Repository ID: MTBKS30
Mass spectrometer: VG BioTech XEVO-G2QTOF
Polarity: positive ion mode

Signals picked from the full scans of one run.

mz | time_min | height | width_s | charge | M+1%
68.981 | 0.74 | 1.1e2 | 3 | - | -
116.070 | 0.94 | 5.6e2 | 5 | - | -
111.008 | 1.37 | 7.5e1 | 8 | - | -
139.002 | 1.42 | 1.6e2 | 6 | - | -
121.065 | 1.55 | 3.0e2 | 4 | - | -
86.096 | 1.85 | 3.1e2 | 4 | - | -
163.040 | 2.44 | 2.5e2 | 6 | - | -
145.028 | 2.72 | 2.6e2 | 5 | - | -
188.071 | 2.83 | 6.7e2 | 3 | - | -
163.042 | 3.10 | 5.8e2 | 5 | - | -
163.037 | 3.11 | 5.6e2 | 5 | - | -
147.045 | 3.52 | 5.6e2 | 5 | - | -
147.045 | 4.05 | 3.0e2 | 3 | - | -
145.029 | 4.19 | 5.8e1 | 9 | - | -
177.053 | 4.21 | 2.0e2 | 4 | - | -
632.220 | 4.66 | 1.3e3 | 3 | - | -
630.201 | 4.67 | 1.0e3 | 3 | 1 | 29
509.185 | 4.67 | 6.2e2 | 3 | - | -
122.025 | 4.67 | 1.6e2 | 4 | - | -
491.178 | 4.68 | 1.1e2 | 5 | - | -
527.203 | 4.88 | 1.2e2 | 2 | - | -
509.191 | 4.88 | 1.2e2 | 2 | - | -
122.025 | 4.89 | 3.0e2 | 2 | - | -
509.171 | 5.03 | 3.6e2 | 6 | - | -
527.208 | 5.03 | 1.6e2 | 8 | - | -
509.185 | 5.04 | 7.5e2 | 6 | - | -
481.184 | 5.04 | 1.6e2 | 6 | - | -
609.168 | 5.04 | 1.3e2 | 3 | - | -
609.142 | 5.05 | 9.2e1 | 3 | - | -
510.165 | 5.05 | 6.5e1 | 6 | - | -
527.187 | 5.07 | 1.9e2 | 6 | - | -
463.174 | 5.07 | 8.0e1 | 8 | - | -
509.180 | 5.13 | 3.3e2 | 7 | - | -
494.203 | 5.28 | 1.4e2 | 4 | - | -
475.174 | 5.28 | 1.2e2 | 3 | - | -
494.182 | 5.28 | 8.6e1 | 6 | - | -
527.182 | 5.42 | 1.1e2 | 3 | - | -
527.199 | 5.44 | 2.3e2 | 10 | - | -
509.171 | 5.44 | 1.8e2 | 8 | - | -
528.179 | 5.45 | 8.3e1 | 5 | - | -
491.164 | 5.49 | 8.7e1 | 8 | - | -
545.206 | 5.50 | 3.4e2 | 10 | 1 | 45
481.184 | 5.51 | 1.3e2 | 8 | - | -
527.187 | 5.55 | 2.6e2 | 5 | - | -
491.176 | 5.69 | 1.2e2 | 5 | - | -
465.193 | 5.82 | 1.0e2 | 4 | - | -
1139.403 | 5.89 | 1.7e2 | 4 | - | -
511.214 | 5.90 | 1.2e2 | 5 | - | -
484.210 | 5.92 | 2.2e2 | 6 | - | -
544.219 | 6.03 | 4.0e2 | 3 | - | -
545.215 | 6.03 | 1.1e2 | 3 | - | -
510.184 | 6.04 | 7.7e1 | 3 | - | -
492.190 | 6.05 | 8.4e1 | 3 | - | -
492.167 | 6.09 | 6.3e1 | 6 | - | -
161.093 | 6.61 | 8.3e1 | 2 | - | -
493.185 | 6.62 | 1.1e3 | 4 | - | -
607.291 | 11.41 | 5.6e3 | 4 | - | -
761.402 | 11.66 | 3.9e1 | 2 | - | -
101.073 | 12.09 | 3.7e1 | 6 | - | -
104.106 | 12.62 | 6.3e1 | 7 | - | -
97.968 | 13.10 | 1.2e2 | 10 | - | -
113.965 | 13.39 | 6.2e1 | 4 | - | -
